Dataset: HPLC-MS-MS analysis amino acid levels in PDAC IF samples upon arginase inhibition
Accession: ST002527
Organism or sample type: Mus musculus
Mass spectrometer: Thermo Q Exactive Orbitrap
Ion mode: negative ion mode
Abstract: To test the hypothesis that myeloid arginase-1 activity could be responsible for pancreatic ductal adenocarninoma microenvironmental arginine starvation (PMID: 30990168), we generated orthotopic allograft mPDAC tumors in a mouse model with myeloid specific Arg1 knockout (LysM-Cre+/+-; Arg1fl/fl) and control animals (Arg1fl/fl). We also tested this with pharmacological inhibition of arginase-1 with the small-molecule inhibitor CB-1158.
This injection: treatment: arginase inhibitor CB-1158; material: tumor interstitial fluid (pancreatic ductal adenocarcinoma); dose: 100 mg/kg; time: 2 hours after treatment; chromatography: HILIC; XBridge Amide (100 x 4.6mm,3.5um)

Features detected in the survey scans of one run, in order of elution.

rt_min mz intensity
9.17 261.108 3.9e5
9.17 221.067 2.8e5
9.17 328.901 2.7e5
9.17 157.197 1.9e5
9.17 359.086 1.8e5
9.17 426.878 1.5e5
9.17 330.898 1.3e5
9.17 314.980 1.3e5
9.17 97.977 1.1e5
9.17 356.941 1.1e5
9.17 230.923 1.0e5
9.17 228.064 1.0e5
9.17 382.956 1.0e5
9.17 457.062 1.0e5
9.17 454.919 1.0e5
9.17 428.876 8.2e4
9.17 281.088 8.1e4
9.17 118.931 7.6e4
9.17 212.033 7.3e4
9.17 377.086 6.5e4
9.17 235.081 6.2e4
9.17 159.965 6.2e4
9.17 108.902 6.0e4
9.17 387.115 4.6e4
9.17 232.921 4.0e4
9.19 229.012 3.1e5
9.19 323.029 2.6e5
9.19 392.937 1.4e5
9.19 88.994 1.1e5
9.19 410.904 1.1e5
9.19 202.939 6.6e4
9.22 322.956 6.6e5
9.22 420.933 3.6e5
9.22 186.038 2.3e5
9.22 312.926 2.1e5
9.22 294.960 1.8e5
9.22 366.982 9.1e4
9.22 396.984 6.4e4
9.24 224.978 5.8e5
9.24 404.959 5.5e5
9.24 141.005 4.1e5
9.24 157.062 2.4e5
9.24 269.004 2.1e5
9.24 376.964 2.0e5
9.24 278.987 2.0e5
9.24 190.046 1.6e5
9.24 483.133 1.6e5
9.24 112.986 1.6e5
9.24 324.954 1.3e5
9.24 253.009 1.2e5
9.24 396.927 1.0e5
9.24 214.950 1.0e5
9.26 157.011 2.8e5
9.26 458.966 9.5e4
9.29 296.953 4.2e5
9.29 378.956 3.3e5
9.29 96.960 3.1e5
9.29 245.076 2.8e5
9.29 486.962 2.5e5
9.29 360.990 2.4e5
9.29 394.930 2.2e5
9.29 476.933 1.7e5
9.29 227.065 1.5e5
9.29 298.950 1.5e5
9.29 433.011 1.4e5
9.29 380.953 1.4e5
9.29 462.956 1.3e5
9.29 129.020 1.0e5
9.29 250.994 8.4e4
9.29 80.251 5.8e4
9.31 470.988 7.4e5
9.31 128.005 6.8e5
9.31 82.003 3.7e5
9.31 156.028 3.3e5
9.31 460.959 2.6e5
9.31 351.008 1.9e5
9.31 442.993 1.8e5
9.31 89.028 1.8e5
9.31 178.964 1.5e5
9.31 223.108 1.5e5
9.31 102.957 1.1e5
9.31 254.034 8.1e4
9.33 198.975 5.3e5
9.33 124.007 3.8e5
9.33 236.065 2.1e5
9.33 200.945 1.9e5
9.33 141.364 1.5e5
9.33 196.059 1.2e5
9.33 97.026 8.9e4
9.33 238.031 7.8e4
9.36 170.044 5.7e5
9.36 282.948 1.3e5
9.36 252.046 1.3e5
9.38 335.034 5.4e5
9.38 364.979 2.5e5
9.38 321.081 1.9e5
9.38 333.059 1.6e5
9.38 304.880 1.6e5
9.38 276.992 1.2e5
9.38 305.085 1.1e5
